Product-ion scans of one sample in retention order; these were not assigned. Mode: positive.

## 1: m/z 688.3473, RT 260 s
70.027 5
116.040 11
183.127 60
184.130 7
211.124 56
212.128 8
229.136 9
250.046 5
268.057 27
269.060 4
326.196 21
327.199 5
335.140 100
336.143 22
363.136 57
364.139 17
460.194 13
461.196 5

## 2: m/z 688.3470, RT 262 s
70.027 6
116.040 12
183.127 59
184.130 7
211.124 49
212.127 7
229.137 7
250.045 7
268.057 32
269.060 5
326.196 15
327.199 4
335.139 100
336.143 23
363.136 53
364.139 14
460.193 10
461.196 3

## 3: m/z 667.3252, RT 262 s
185.048 3
213.046 5
264.098 100
265.101 19
292.094 92
293.098 21

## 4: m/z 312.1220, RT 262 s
140.022 4
167.036 59
168.040 7
181.053 4
185.049 100
186.052 11
194.050 3
195.034 8
213.046 27
214.049 3
248.101 16
249.103 2
266.113 58
267.117 7
312.121 2

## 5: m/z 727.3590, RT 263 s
70.026 3
116.039 10
183.126 39
184.130 5
211.124 43
212.127 7
229.138 7
289.059 3
307.071 10
326.195 22
327.197 4
374.152 100
375.155 27
376.159 4
402.149 40
403.151 14
499.205 8
500.207 3

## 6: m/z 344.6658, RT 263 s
70.026 14
86.061 4
105.001 16
110.039 3
116.040 22
154.134 4
200.144 6
201.146 3
227.183 3
231.106 3
234.133 4
250.045 11
267.071 7
268.057 44
269.059 7
289.115 3
335.139 100
336.143 25

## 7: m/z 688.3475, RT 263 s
70.027 6
116.040 13
183.127 59
184.130 6
211.124 52
212.127 7
229.137 7
250.045 7
268.057 36
269.060 6
326.196 16
335.139 100
336.143 22
337.145 3
363.136 56
364.139 14
460.193 8
461.195 4

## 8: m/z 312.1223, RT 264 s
140.023 4
167.036 60
168.039 6
181.054 4
185.048 100
186.052 10
194.051 4
195.035 9
213.046 27
214.051 3
248.102 18
249.102 3
266.114 52
267.117 6

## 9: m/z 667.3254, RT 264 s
185.049 3
213.047 4
229.137 2
264.098 100
265.101 18
266.103 2
292.095 87
293.098 20

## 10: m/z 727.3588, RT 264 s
70.026 3
116.039 11
183.127 40
184.130 4
211.124 41
212.127 6
229.136 8
289.060 3
307.072 9
326.195 14
327.197 3
374.152 100
375.155 25
376.160 4
402.148 45
403.152 16
499.205 11
500.210 2

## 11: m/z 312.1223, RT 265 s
140.022 5
167.036 62
168.040 8
181.054 3
185.049 100
186.052 11
194.048 3
195.034 7
213.046 24
214.050 2
248.101 14
249.103 3
266.113 49
267.116 6

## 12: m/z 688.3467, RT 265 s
70.027 6
116.040 12
183.126 66
184.130 6
211.124 45
212.129 6
229.136 19
230.094 5
250.042 4
268.057 31
320.213 6
326.198 15
335.140 100
336.141 28
363.135 49
364.137 12
460.190 9
579.282 10

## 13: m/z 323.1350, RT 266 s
120.049 6
130.972 9
145.079 6
148.988 5
166.999 7
175.001 4
187.004 4
212.127 4
246.968 7
251.109 40
252.113 4
323.136 100

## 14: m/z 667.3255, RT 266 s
70.026 10
212.084 7
229.135 13
244.114 9
245.111 7
263.125 7
264.098 100
265.100 18
280.132 11
292.094 90
293.096 17
295.153 25
308.127 7
360.181 8
376.214 8
440.240 8
473.272 26
474.279 8

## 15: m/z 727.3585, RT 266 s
116.041 11
150.982 5
183.126 49
184.129 4
211.124 44
212.128 9
224.065 6
229.136 16
252.060 25
253.062 9
307.068 12
326.196 20
327.200 6
374.153 100
375.156 24
402.148 39
403.152 12
499.202 7

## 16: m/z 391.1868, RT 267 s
154.990 5
179.029 2
181.044 4
195.062 3
211.059 25
212.063 4
227.053 7
303.092 3
318.116 12
335.121 21
336.122 5
359.159 34
360.160 11
374.183 80
375.186 25
376.181 5
389.215 3
391.187 100

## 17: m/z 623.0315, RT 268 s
269.922 5
289.930 8
331.943 13
333.939 6
351.950 9
353.946 6
393.963 23
395.960 5
413.970 15
415.965 14
455.982 20
457.977 7
475.989 23
477.985 37
540.004 100
541.006 9
558.016 33
623.032 77

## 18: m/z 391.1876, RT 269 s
120.052 6
154.989 9
195.065 3
211.059 24
212.062 4
227.056 7
303.094 3
318.115 10
335.121 18
336.123 3
359.157 34
360.164 9
361.158 4
374.182 70
375.187 25
376.187 4
389.215 7
391.188 100

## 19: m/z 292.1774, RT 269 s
103.022 6
107.052 2
109.070 2
120.050 100
121.054 17
148.988 3
149.034 4
166.061 18
167.063 4

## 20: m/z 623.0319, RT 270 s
125.962 5
269.922 6
289.930 9
331.943 15
351.949 8
353.945 5
373.955 5
393.964 28
413.970 15
415.966 13
455.982 23
457.978 7
475.990 25
477.984 40
540.004 100
541.006 9
558.015 35
623.031 89

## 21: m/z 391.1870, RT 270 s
120.051 7
126.992 6
148.984 5
154.992 8
211.058 21
212.064 5
227.054 5
228.057 5
303.091 5
318.117 18
335.120 19
359.157 35
360.163 15
374.182 87
375.187 23
376.182 5
389.214 8
391.189 100

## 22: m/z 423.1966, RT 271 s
112.960 4
120.051 3
130.973 14
148.986 13
166.998 6
167.037 7
185.049 20
195.033 5
211.126 3
212.060 3
213.047 19
214.048 3
262.117 3
280.130 100
281.133 24
282.136 3
308.125 6
393.962 3

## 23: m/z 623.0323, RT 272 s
287.933 4
289.930 6
291.925 4
331.943 11
351.949 8
353.946 4
393.963 21
395.960 5
413.971 12
415.966 10
455.982 17
457.978 6
475.990 19
477.985 35
540.003 100
541.006 9
558.016 31
623.032 82

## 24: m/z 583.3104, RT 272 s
70.028 2
116.039 27
119.057 3
183.127 11
211.124 9
273.092 2
326.194 8
437.188 100
438.191 23
439.195 3
459.217 7
487.218 12
488.221 4
489.132 3
515.212 8
516.215 4

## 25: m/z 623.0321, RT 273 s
269.922 5
289.930 6
291.925 5
331.943 12
351.951 8
353.946 5
393.964 21
395.959 4
413.969 13
415.965 13
455.982 18
457.976 6
475.990 20
477.984 36
540.003 100
541.004 9
558.013 32
623.031 90

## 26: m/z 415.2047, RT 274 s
91.021 7
104.031 2
105.037 3
107.053 12
117.038 3
119.055 100
120.059 18
133.038 3
135.051 18
136.055 3
148.986 2

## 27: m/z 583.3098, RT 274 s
70.026 7
116.040 34
117.042 3
119.055 3
183.127 15
211.124 14
212.123 4
229.137 3
326.195 8
375.190 7
437.188 100
438.191 21
459.222 12
460.221 5
487.216 20
488.222 7
515.212 13
516.208 5

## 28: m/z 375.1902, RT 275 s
126.992 2
154.991 5
179.029 8
195.062 5
211.059 19
212.063 3
287.097 3
302.121 7
315.130 2
319.125 11
320.128 2
343.163 63
344.166 17
345.163 4
358.187 95
359.190 27
360.187 6
375.190 100

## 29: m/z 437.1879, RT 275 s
358.187 2
375.191 6
397.173 100
398.176 22
399.175 5
415.185 23
416.186 4
421.181 4
437.188 58

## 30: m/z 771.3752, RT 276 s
397.173 100
398.177 27
399.174 7
415.184 24
416.188 6
417.186 2

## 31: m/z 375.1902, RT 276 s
126.992 2
154.990 5
179.029 9
195.062 5
211.059 20
212.063 3
287.096 3
302.121 7
315.129 2
319.125 11
320.128 2
343.163 68
344.166 18
345.162 4
358.187 97
359.190 27
360.187 6
375.190 100

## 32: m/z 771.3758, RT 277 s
397.173 100
398.177 26
399.174 7
415.185 22
416.189 5

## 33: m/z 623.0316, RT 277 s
269.923 5
287.933 5
289.929 7
331.943 11
351.950 11
353.948 5
373.955 4
393.962 22
413.970 13
415.966 14
455.982 18
457.978 5
475.989 21
477.984 36
540.004 100
541.007 9
558.014 33
623.031 83

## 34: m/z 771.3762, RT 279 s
148.985 3
150.983 2
211.123 4
375.189 3
397.173 100
398.176 25
399.171 9
399.250 4
400.172 2
415.183 29
416.186 7
417.184 3

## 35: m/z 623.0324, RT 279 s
289.930 6
290.911 4
291.927 4
331.944 12
351.949 8
373.956 5
393.963 22
395.960 4
413.971 14
415.966 14
455.981 20
457.977 7
475.990 21
477.985 39
540.004 100
541.007 9
558.014 32
623.032 90

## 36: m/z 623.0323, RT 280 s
289.929 7
290.914 5
331.943 12
333.940 5
351.949 9
353.947 5
393.963 22
395.961 4
413.970 13
415.967 14
455.982 21
457.978 6
475.989 24
477.985 40
540.003 100
541.006 10
558.015 38
623.032 87

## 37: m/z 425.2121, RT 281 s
98.942 4
130.972 16
148.986 14
166.998 7
167.035 10
185.048 42
186.052 4
195.034 6
212.063 17
213.048 31
214.048 4
248.101 6
262.119 9
266.113 51
267.118 10
280.130 100
281.133 23
308.127 4

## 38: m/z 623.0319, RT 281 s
269.921 5
287.934 5
289.929 7
291.926 5
329.947 5
331.943 12
351.951 9
393.962 23
413.970 18
415.966 15
455.982 19
457.978 6
475.988 21
477.984 37
540.004 100
541.006 9
558.015 35
623.031 78

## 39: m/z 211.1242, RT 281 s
70.027 56
86.061 15
98.027 59
111.995 8
114.060 27
122.053 7
130.972 7
135.087 6
137.041 6
138.100 69
154.048 100
155.055 12
155.128 16
167.036 11
169.046 8
183.125 17
209.134 10
211.124 43

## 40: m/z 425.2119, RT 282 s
98.943 7
112.959 8
130.973 69
148.986 54
166.996 15
167.037 7
185.049 33
212.062 17
213.047 35
215.117 6
262.118 8
266.115 24
267.116 7
280.130 100
281.134 27
289.925 6
393.961 11
415.968 7

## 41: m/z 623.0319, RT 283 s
287.933 5
289.931 7
290.914 5
291.925 5
331.943 12
351.950 9
353.945 5
393.963 24
413.969 14
415.965 13
455.982 17
457.978 7
475.988 23
477.985 38
540.004 100
541.005 9
558.015 31
623.032 76

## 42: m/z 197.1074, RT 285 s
70.027 35
72.042 20
77.001 7
91.020 12
95.015 7
98.026 43
99.029 5
105.000 47
119.019 37
124.082 40
130.979 5
141.110 14
152.079 6
153.039 13
154.047 100
155.053 6
169.109 27
197.108 30

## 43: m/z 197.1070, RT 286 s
70.026 65
72.042 19
77.002 25
91.020 33
98.027 59
105.001 86
111.994 8
119.019 61
124.082 58
137.042 7
141.112 19
148.990 8
153.040 32
154.048 100
155.056 9
169.110 20
180.079 6
197.107 38

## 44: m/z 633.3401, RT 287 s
116.039 3
183.126 9
185.047 3
211.124 8
213.045 2
229.135 5
280.130 100
281.133 20
282.135 3
308.127 61
309.129 14
326.195 7
405.181 2

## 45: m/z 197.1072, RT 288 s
70.026 49
72.042 15
91.021 15
98.026 57
100.043 10
105.000 15
110.030 7
119.018 14
124.082 65
124.991 5
137.042 5
141.110 12
152.081 8
153.039 17
154.047 100
155.051 7
169.108 32
197.107 42

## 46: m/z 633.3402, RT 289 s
70.027 3
116.041 4
183.126 11
185.048 3
211.126 8
213.049 4
229.137 4
244.113 2
280.129 100
281.132 19
308.127 61
309.131 16
326.194 8
376.184 2

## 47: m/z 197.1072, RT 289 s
70.026 35
72.043 10
98.026 54
100.044 4
105.001 6
112.960 4
119.021 4
124.082 39
126.050 4
137.042 6
141.108 4
152.084 7
153.040 9
154.047 100
155.048 6
169.110 18
180.081 5
197.106 27

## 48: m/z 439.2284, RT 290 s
130.972 3
167.035 10
185.048 21
186.050 5
195.033 4
211.126 3
212.060 16
213.046 17
214.050 4
262.119 8
280.130 100
281.133 27
282.137 4
303.106 3
308.125 6
331.150 2
349.157 3
437.186 20

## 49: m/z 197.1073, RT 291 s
70.026 48
72.042 15
92.986 7
98.026 56
100.043 15
104.999 6
119.018 10
124.082 32
126.049 6
141.113 18
151.096 5
152.079 5
153.036 18
154.048 100
155.050 7
169.108 35
195.093 7
197.107 34

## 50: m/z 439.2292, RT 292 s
130.971 4
132.074 5
148.985 9
150.086 5
167.035 8
185.048 21
186.050 5
211.124 4
212.061 11
213.046 19
229.135 6
280.131 100
281.134 27
303.109 13
308.128 8
326.193 5
349.161 8
437.186 48

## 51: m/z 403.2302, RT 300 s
116.040 9
130.974 10
138.043 5
148.987 10
281.231 13
293.165 40
294.173 7
311.178 100
312.183 18
327.166 8
329.189 83
330.194 22
345.187 5
347.202 32
348.204 10
401.230 6

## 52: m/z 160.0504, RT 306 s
74.971 6
82.943 15
83.977 5
91.021 5
92.987 35
103.021 8
112.960 13
115.024 17
117.028 16
130.037 100
130.973 18
131.042 13
132.051 21
142.038 4
143.044 38
158.035 11
160.050 31

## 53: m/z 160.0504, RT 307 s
82.945 5
83.979 9
92.985 14
103.019 7
115.024 19
117.028 7
130.037 100
130.973 5
131.043 6
132.050 9
143.045 22
158.036 5
160.051 35

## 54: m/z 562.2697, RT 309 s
70.024 5
148.987 8
171.077 4
171.125 5
195.090 5
199.124 4
217.108 5
227.090 7
229.099 5
264.129 5
283.249 100
284.250 22
342.166 5
345.191 6
361.179 6
489.222 6
559.339 5

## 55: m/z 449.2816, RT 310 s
110.040 4
148.987 5
171.038 4
211.123 3
449.282 100

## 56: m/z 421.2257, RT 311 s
70.026 13
82.944 18
98.944 12
112.961 12
130.972 78
146.953 39
148.985 71
166.998 46
183.128 15
221.036 30
321.129 60
322.132 15
331.944 15
393.964 16
413.967 12
419.178 100
419.230 22
421.225 89

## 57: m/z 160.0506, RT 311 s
92.986 8
103.021 5
111.994 5
115.023 18
117.028 13
130.036 100
131.040 15
132.052 19
143.047 18
145.032 7
160.048 24

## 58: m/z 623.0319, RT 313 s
269.922 6
289.931 8
331.943 14
333.940 6
351.951 10
353.949 6
393.962 28
395.960 6
413.969 19
415.966 16
455.982 23
457.978 8
475.990 24
477.986 40
540.003 100
541.005 9
558.015 38
623.032 75

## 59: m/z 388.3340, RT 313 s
88.040 7
114.061 5
115.006 3
130.973 6
132.074 60
133.076 8
148.985 4
150.087 11
166.998 4
283.249 100
284.251 29
388.332 16

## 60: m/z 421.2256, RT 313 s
70.026 18
105.040 21
112.959 24
125.962 27
130.973 98
146.953 38
148.985 76
167.000 70
205.019 28
211.128 18
213.071 19
221.036 40
321.132 44
393.967 25
413.964 24
419.177 100
419.268 23
421.224 74

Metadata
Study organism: Skin microbe isolates
Mass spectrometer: impact HD
Study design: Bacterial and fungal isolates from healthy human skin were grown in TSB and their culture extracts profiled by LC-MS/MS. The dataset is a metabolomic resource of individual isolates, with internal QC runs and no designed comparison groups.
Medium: TSB
Setting: human skin isolate
Extract: SPE HLB, 100% MeOH elution
Material: culture extract of skin isolate
Project: Human Skin Microbiome Isolates
